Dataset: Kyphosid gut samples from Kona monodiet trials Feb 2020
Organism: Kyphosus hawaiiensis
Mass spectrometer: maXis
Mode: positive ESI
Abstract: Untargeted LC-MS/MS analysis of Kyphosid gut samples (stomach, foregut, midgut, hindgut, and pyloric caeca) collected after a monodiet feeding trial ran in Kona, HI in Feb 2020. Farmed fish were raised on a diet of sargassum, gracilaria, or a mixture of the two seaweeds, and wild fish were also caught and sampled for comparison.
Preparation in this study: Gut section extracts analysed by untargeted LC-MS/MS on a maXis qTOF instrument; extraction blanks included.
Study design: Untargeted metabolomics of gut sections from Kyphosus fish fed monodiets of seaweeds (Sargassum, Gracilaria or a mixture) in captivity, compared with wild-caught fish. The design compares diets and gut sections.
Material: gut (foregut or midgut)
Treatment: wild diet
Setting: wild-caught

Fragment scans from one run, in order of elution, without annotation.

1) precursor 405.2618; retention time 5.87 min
[130.086,23]
[133.104,30]
[159.116,30]
[163.112,23]
[225.076,34]
[293.138,22]
[339.232,34]
[385.234,25]
[403.244,999]
[405.261,589]

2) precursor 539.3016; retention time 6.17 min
[86.096,46]
[104.106,230]
[124.999,58]
[184.074,999]
[185.077,33]
[258.111,22]
[423.323,12]
[441.334,92]
[442.338,28]
[459.345,140]
[460.348,43]
[481.232,16]
[524.313,41]

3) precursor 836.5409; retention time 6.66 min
[86.095,14]
[104.106,204]
[105.110,12]
[146.982,19]
[313.276,17]
[459.249,523]
[460.252,117]
[461.256,18]
[518.322,999]
[519.325,276]
[520.328,45]

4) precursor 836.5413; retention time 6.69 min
[86.096,16]
[104.106,203]
[105.110,12]
[146.982,20]
[313.276,16]
[433.232,10]
[459.249,526]
[460.252,120]
[461.255,23]
[518.322,999]
[519.325,276]
[520.265,28]
[520.327,46]

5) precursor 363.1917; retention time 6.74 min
[81.069,110]
[93.069,132]
[105.069,101]
[118.000,105]
[119.085,115]
[129.070,188]
[131.088,136]
[133.101,126]
[143.085,163]
[145.102,97]
[147.115,101]
[157.099,108]
[169.100,103]
[172.047,122]
[253.083,142]
[345.176,103]
[361.176,103]
[363.192,999]

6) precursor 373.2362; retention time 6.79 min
[157.103,29]
[371.220,124]
[373.234,999]

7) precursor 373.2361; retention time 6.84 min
[371.219,329]
[373.235,999]

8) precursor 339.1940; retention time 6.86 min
[81.069,94]
[93.070,103]
[105.071,258]
[129.068,94]
[131.086,194]
[133.100,116]
[134.094,233]
[143.085,116]
[145.101,118]
[146.098,150]
[151.112,253]
[157.103,116]
[169.100,153]
[173.131,117]
[174.124,109]
[183.115,93]
[186.126,95]
[339.195,999]

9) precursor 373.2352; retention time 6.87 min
[107.084,37]
[109.101,53]
[199.148,70]
[357.275,45]
[371.222,391]
[373.236,999]

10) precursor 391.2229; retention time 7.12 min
[81.068,43]
[131.084,43]
[133.102,45]
[159.119,57]
[200.078,105]
[281.113,136]
[373.213,138]
[389.267,49]
[391.222,999]

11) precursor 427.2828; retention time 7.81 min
[112.999,107]
[119.085,17]
[120.079,18]
[156.963,23]
[169.026,101]
[196.996,27]
[317.138,24]
[393.179,51]
[425.204,62]
[425.265,47]
[427.281,999]

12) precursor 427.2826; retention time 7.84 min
[95.084,49]
[112.999,204]
[156.964,58]
[169.027,294]
[237.110,40]
[393.186,43]
[425.208,150]
[427.282,999]

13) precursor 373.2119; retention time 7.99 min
[133.100,51]
[373.212,999]

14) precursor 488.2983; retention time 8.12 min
[164.919,35]
[349.210,92]
[350.211,38]
[432.238,84]
[433.238,42]
[488.300,999]

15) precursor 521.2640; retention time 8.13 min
[104.107,250]
[123.118,184]
[125.000,100]
[134.982,223]
[146.981,191]
[184.073,999]
[209.020,135]
[313.275,134]
[341.303,120]
[427.285,135]
[445.388,119]
[446.395,114]
[459.247,487]
[460.253,189]
[518.478,111]
[519.328,104]
[519.483,192]
[521.266,984]

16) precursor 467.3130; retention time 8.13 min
[124.935,40]
[156.964,294]
[171.119,53]
[184.074,40]
[212.991,65]
[435.189,53]
[437.204,81]
[465.298,62]
[465.336,115]
[467.312,999]

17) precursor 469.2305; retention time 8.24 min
[124.936,136]
[134.985,23]
[155.013,32]
[156.964,444]
[184.074,43]
[191.008,25]
[209.018,35]
[212.989,68]
[261.145,27]
[301.211,48]
[337.272,26]
[395.190,27]
[437.204,384]
[438.209,91]
[439.208,33]
[467.240,22]
[467.314,534]
[469.231,999]

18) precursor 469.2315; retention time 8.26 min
[124.937,140]
[156.964,552]
[174.975,26]
[209.077,27]
[212.990,103]
[231.004,21]
[437.205,619]
[438.208,145]
[467.220,33]
[467.314,541]
[467.384,23]
[469.231,999]

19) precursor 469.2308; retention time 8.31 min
[124.937,109]
[156.964,542]
[174.974,10]
[191.009,21]
[212.991,65]
[301.217,21]
[437.205,736]
[438.210,148]
[439.212,22]
[451.220,8]
[467.314,30]
[469.231,999]

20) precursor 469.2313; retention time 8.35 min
[123.043,10]
[124.937,132]
[155.010,9]
[156.963,533]
[174.976,20]
[191.006,21]
[198.975,10]
[212.990,95]
[230.998,8]
[301.211,32]
[437.204,742]
[438.207,184]
[439.208,24]
[455.213,10]
[466.339,8]
[467.312,25]
[469.230,999]

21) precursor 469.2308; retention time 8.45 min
[124.937,125]
[156.964,703]
[157.969,16]
[174.973,22]
[180.963,13]
[181.083,13]
[184.074,14]
[212.992,71]
[231.001,13]
[253.081,13]
[301.215,34]
[425.342,13]
[437.205,726]
[438.208,146]
[439.212,25]
[443.347,15]
[467.310,16]
[469.231,999]

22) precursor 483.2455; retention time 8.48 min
[113.002,40]
[124.937,360]
[142.946,110]
[181.086,25]
[184.074,48]
[198.976,37]
[283.262,24]
[313.275,34]
[465.236,999]
[466.239,239]
[467.241,48]
[480.355,29]
[481.235,31]
[481.270,25]
[481.362,24]
[483.246,390]

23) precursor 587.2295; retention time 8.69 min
[455.220,34]
[456.227,24]
[482.212,40]
[483.218,133]
[484.223,83]
[485.233,55]
[486.240,29]
[500.220,28]
[511.213,133]
[512.215,58]
[513.228,56]
[527.209,110]
[528.211,56]
[529.222,46]
[543.240,115]
[544.242,62]
[545.255,63]
[587.229,999]

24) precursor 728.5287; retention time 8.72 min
[184.073,96]
[185.077,7]
[502.336,11]
[566.479,6]
[728.528,999]

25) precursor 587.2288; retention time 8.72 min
[455.222,40]
[482.211,64]
[483.218,127]
[484.225,79]
[485.231,78]
[486.234,36]
[500.219,60]
[511.214,191]
[512.218,49]
[513.223,75]
[514.231,39]
[527.213,99]
[528.211,59]
[529.221,81]
[543.239,115]
[544.239,54]
[545.253,69]
[587.229,999]

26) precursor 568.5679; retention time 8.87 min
[123.117,45]
[184.072,104]
[226.880,50]
[252.272,97]
[254.294,53]
[264.271,117]
[268.890,55]
[270.282,122]
[282.280,921]
[283.282,180]
[284.299,65]
[300.291,999]
[301.293,225]
[312.328,298]
[313.333,51]
[383.348,51]
[550.554,94]
[568.569,265]

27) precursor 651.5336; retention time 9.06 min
[184.074,66]
[237.114,23]
[264.269,145]
[265.277,32]
[282.285,43]
[311.113,22]
[347.222,28]
[483.242,31]
[631.618,25]
[648.462,26]
[649.386,57]
[649.441,86]
[649.480,109]
[651.531,999]

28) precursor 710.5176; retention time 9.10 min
[184.074,5]
[484.322,13]
[548.463,9]
[710.518,999]

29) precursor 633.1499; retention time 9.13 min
[235.131,29]
[250.250,45]
[264.270,94]
[265.271,46]
[356.075,32]
[453.239,38]
[467.251,30]
[630.342,28]
[631.424,60]
[631.475,43]
[633.150,999]

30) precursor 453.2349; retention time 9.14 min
[95.084,44]
[123.042,39]
[124.936,219]
[156.963,341]
[169.025,154]
[184.889,40]
[196.995,72]
[209.082,56]
[267.118,42]
[421.208,687]
[422.214,107]
[451.222,58]
[453.235,999]

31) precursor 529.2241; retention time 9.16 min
[341.304,7]
[441.207,38]
[442.215,38]
[443.220,10]
[444.231,9]
[455.221,8]
[456.233,131]
[457.238,60]
[458.246,35]
[459.253,19]
[469.202,11]
[483.221,9]
[484.218,8]
[485.234,9]
[486.213,7]
[501.231,19]
[511.214,10]
[529.224,999]

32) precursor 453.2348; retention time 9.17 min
[124.937,198]
[155.956,47]
[156.964,459]
[169.029,75]
[184.891,55]
[187.944,45]
[193.086,42]
[196.994,160]
[264.269,49]
[339.289,100]
[421.210,846]
[422.213,166]
[423.218,65]
[451.225,47]
[453.236,999]

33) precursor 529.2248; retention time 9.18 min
[341.306,6]
[441.211,32]
[442.216,32]
[443.224,10]
[444.228,7]
[455.224,15]
[456.231,145]
[457.238,72]
[458.243,40]
[459.248,10]
[469.215,6]
[483.215,13]
[485.234,14]
[486.210,17]
[487.245,7]
[501.231,18]
[502.209,6]
[529.224,999]

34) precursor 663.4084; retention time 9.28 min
[109.100,19]
[184.074,114]
[264.268,29]
[279.161,22]
[290.287,47]
[291.290,22]
[300.291,18]
[308.302,20]
[319.235,21]
[326.310,36]
[341.210,38]
[359.223,36]
[495.261,23]
[607.347,91]
[608.345,19]
[648.624,44]
[661.464,50]
[663.409,999]

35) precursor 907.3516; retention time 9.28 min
[453.242,26]
[499.279,24]
[515.208,23]
[712.519,21]
[836.648,43]
[837.662,34]
[907.351,999]

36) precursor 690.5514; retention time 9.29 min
[184.074,634]
[185.076,30]
[244.228,160]
[252.269,33]
[264.269,193]
[265.274,46]
[266.286,159]
[267.293,33]
[284.297,199]
[285.300,39]
[490.461,53]
[492.479,85]
[508.472,29]
[510.489,999]
[511.491,357]
[512.497,59]
[528.498,284]
[529.503,101]

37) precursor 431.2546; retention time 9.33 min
[134.982,275]
[158.962,124]
[191.009,310]
[337.276,127]
[338.282,87]
[339.288,595]
[340.293,131]
[401.241,180]
[415.268,104]
[431.255,999]

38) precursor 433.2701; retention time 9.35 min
[134.981,225]
[158.962,49]
[184.889,50]
[191.007,65]
[337.271,45]
[339.288,357]
[340.292,79]
[399.232,68]
[401.245,84]
[431.253,430]
[433.270,999]

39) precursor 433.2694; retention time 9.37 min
[112.999,51]
[134.983,270]
[158.964,35]
[184.889,83]
[191.008,137]
[252.876,53]
[337.274,51]
[339.287,318]
[340.297,80]
[401.243,47]
[431.256,269]
[433.271,999]

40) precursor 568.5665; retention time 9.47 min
[181.084,63]
[252.269,73]
[254.284,117]
[264.269,157]
[270.280,161]
[282.281,860]
[283.283,167]
[284.298,78]
[300.291,999]
[301.294,237]
[311.301,72]
[312.329,450]
[313.330,105]
[467.210,57]
[529.261,59]
[550.553,91]
[566.480,152]
[568.571,577]

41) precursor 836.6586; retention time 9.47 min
[184.073,63]
[185.075,14]
[252.271,15]
[264.270,82]
[265.274,15]
[282.280,28]
[283.282,10]
[630.615,18]
[642.611,32]
[643.627,13]
[652.624,13]
[653.626,10]
[656.561,13]
[660.630,18]
[674.573,9]
[822.685,10]
[834.641,11]
[836.658,999]

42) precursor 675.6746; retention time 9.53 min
[83.085,19]
[97.100,19]
[121.099,18]
[184.074,999]
[185.075,64]
[264.270,70]
[266.283,20]
[284.293,20]
[302.307,21]
[303.306,62]
[321.316,60]
[322.317,23]
[338.344,127]
[339.350,43]
[494.491,103]
[495.495,42]
[512.504,28]
[673.461,20]

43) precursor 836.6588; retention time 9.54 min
[184.073,47]
[185.076,7]
[252.272,7]
[264.268,67]
[282.278,17]
[283.283,9]
[300.292,7]
[431.256,7]
[642.613,25]
[643.617,7]
[652.628,7]
[653.613,8]
[654.628,7]
[656.556,15]
[657.563,7]
[660.634,18]
[834.661,9]
[836.658,999]

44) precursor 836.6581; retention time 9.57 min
[184.074,43]
[264.270,50]
[282.283,13]
[283.282,7]
[431.254,6]
[455.249,6]
[484.340,7]
[642.624,11]
[643.609,12]
[652.621,7]
[653.635,15]
[660.638,7]
[671.635,7]
[674.593,9]
[693.544,7]
[833.669,6]
[834.657,8]
[836.659,999]

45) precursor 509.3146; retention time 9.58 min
[104.106,111]
[135.004,42]
[184.072,58]
[184.890,84]
[256.265,155]
[283.266,49]
[284.294,56]
[509.315,999]

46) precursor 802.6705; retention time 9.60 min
[184.073,194]
[252.266,51]
[264.270,425]
[265.268,48]
[266.283,148]
[284.294,200]
[356.352,198]
[357.361,47]
[602.585,97]
[604.604,77]
[605.597,50]
[620.600,116]
[622.615,999]
[623.619,530]
[624.621,109]
[640.625,367]
[641.626,165]
[642.635,73]

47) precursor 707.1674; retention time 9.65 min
[184.073,54]
[225.058,12]
[355.072,18]
[356.062,13]
[357.067,25]
[359.069,12]
[431.087,16]
[455.263,13]
[479.250,13]
[704.495,17]
[704.622,15]
[705.469,15]
[705.634,18]
[707.169,999]

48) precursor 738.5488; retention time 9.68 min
[184.074,45]
[484.325,7]
[738.549,999]

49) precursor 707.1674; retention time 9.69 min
[184.074,42]
[185.076,13]
[299.067,17]
[356.071,16]
[357.069,32]
[479.245,22]
[705.626,15]
[707.168,999]

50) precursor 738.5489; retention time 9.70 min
[184.073,34]
[484.327,7]
[738.549,999]

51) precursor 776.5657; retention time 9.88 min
[184.071,58]
[550.479,82]
[773.519,36]
[776.568,999]

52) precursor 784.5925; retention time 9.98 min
[184.073,6]
[502.332,6]
[784.593,999]

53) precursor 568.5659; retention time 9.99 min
[252.270,90]
[254.285,39]
[264.271,112]
[265.253,41]
[270.280,82]
[271.280,34]
[282.281,810]
[283.282,173]
[284.292,53]
[284.811,31]
[300.291,999]
[301.294,306]
[310.314,31]
[311.297,31]
[312.326,320]
[313.333,80]
[550.556,43]
[568.568,440]

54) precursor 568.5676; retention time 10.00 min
[123.040,36]
[226.952,39]
[252.269,81]
[264.270,77]
[270.275,108]
[282.280,716]
[283.285,138]
[284.297,88]
[300.291,999]
[301.295,240]
[310.309,52]
[312.328,288]
[313.332,70]
[326.308,46]
[550.551,69]
[565.621,38]
[566.539,64]
[568.568,339]

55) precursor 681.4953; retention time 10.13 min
[184.073,67]
[185.042,45]
[284.817,61]
[300.291,37]
[347.098,68]
[678.550,159]
[679.490,62]
[679.570,64]
[681.494,999]

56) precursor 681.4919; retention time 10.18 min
[176.069,28]
[347.100,33]
[455.253,24]
[678.459,40]
[678.568,42]
[679.490,69]
[681.490,999]

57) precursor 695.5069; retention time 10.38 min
[90.974,12]
[184.077,10]
[190.902,26]
[197.079,11]
[226.951,22]
[243.083,10]
[533.455,19]
[555.402,23]
[556.404,38]
[578.390,12]
[693.348,11]
[693.479,11]
[695.506,999]

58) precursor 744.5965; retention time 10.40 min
[200.956,43]
[252.268,302]
[253.272,51]
[264.269,999]
[265.271,240]
[282.278,96]
[300.290,51]
[437.195,40]
[534.528,93]
[535.528,84]
[546.526,248]
[547.529,154]
[548.544,65]
[564.538,161]
[565.542,73]
[709.378,44]
[726.588,51]
[727.592,47]

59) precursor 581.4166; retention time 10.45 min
[347.095,93]
[579.481,54]
[581.419,999]

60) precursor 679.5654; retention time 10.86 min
[226.952,26]
[235.129,24]
[611.470,33]
[677.475,28]
[677.541,42]
[679.564,999]

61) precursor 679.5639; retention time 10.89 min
[341.211,39]
[677.436,81]
[677.525,39]
[679.563,999]

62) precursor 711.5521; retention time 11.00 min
[200.953,75]
[216.923,36]
[226.951,58]
[589.447,25]
[645.537,27]
[708.534,55]
[709.532,93]
[711.556,999]

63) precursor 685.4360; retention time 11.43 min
[226.951,9]
[685.435,999]

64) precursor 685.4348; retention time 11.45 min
[685.435,999]

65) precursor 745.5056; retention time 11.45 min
[83.060,999]
[84.062,19]
[135.001,16]
[158.965,36]
[175.036,20]
[200.954,126]
[216.923,18]
[226.952,110]
[270.977,89]
[336.924,53]
[404.912,26]
[606.539,67]
[607.551,46]
[608.548,18]
[685.438,50]

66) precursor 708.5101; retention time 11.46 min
[158.964,130]
[200.952,344]
[226.951,228]
[336.927,143]
[439.202,196]
[495.265,825]
[496.271,295]
[551.328,999]
[552.333,281]
[553.329,104]
[607.391,955]
[608.395,619]
[609.400,95]
[639.495,492]
[640.501,202]
[663.454,666]
[664.459,474]
[665.457,71]

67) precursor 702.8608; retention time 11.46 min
[90.976,99]
[158.964,314]
[162.053,21]
[200.952,29]
[226.952,999]
[227.955,51]
[294.938,30]
[298.026,20]
[362.927,173]
[430.913,67]
[439.202,34]
[495.264,92]
[551.328,92]
[607.388,46]
[633.535,26]
[639.494,73]
[663.454,32]
[699.549,21]

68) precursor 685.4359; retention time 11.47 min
[685.436,999]

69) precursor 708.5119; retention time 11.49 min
[158.963,92]
[200.953,325]
[226.951,167]
[336.927,78]
[439.205,143]
[495.266,740]
[496.268,231]
[497.276,46]
[551.330,999]
[552.332,369]
[553.331,93]
[574.518,68]
[607.390,840]
[608.399,371]
[609.407,75]
[639.495,95]
[663.454,600]
[664.454,366]

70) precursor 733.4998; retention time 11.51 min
[90.977,41]
[158.964,77]
[226.953,383]
[227.955,14]
[270.980,11]
[294.937,18]
[362.923,34]
[430.914,12]
[665.511,999]
[666.422,11]
[666.514,486]
[667.518,96]
[668.521,17]
[691.492,10]

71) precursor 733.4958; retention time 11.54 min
[90.977,32]
[158.964,88]
[226.951,341]
[227.956,19]
[294.937,15]
[329.241,13]
[347.196,20]
[362.925,36]
[430.921,12]
[665.510,999]
[666.512,489]
[667.520,115]
[668.522,32]

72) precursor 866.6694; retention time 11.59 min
[90.976,28]
[158.964,52]
[226.952,194]
[256.962,11]
[362.927,59]
[430.914,27]
[863.678,11]
[864.684,25]
[866.667,999]

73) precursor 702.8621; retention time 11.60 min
[90.976,38]
[158.963,254]
[162.049,20]
[226.952,999]
[227.955,57]
[228.956,28]
[294.942,50]
[298.021,19]
[362.926,164]
[363.929,15]
[430.916,50]
[497.255,27]

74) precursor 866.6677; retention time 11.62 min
[90.975,19]
[135.001,10]
[158.964,68]
[200.953,10]
[226.951,217]
[270.978,13]
[294.941,15]
[362.927,50]
[388.847,10]
[430.916,26]
[864.684,27]
[866.667,999]
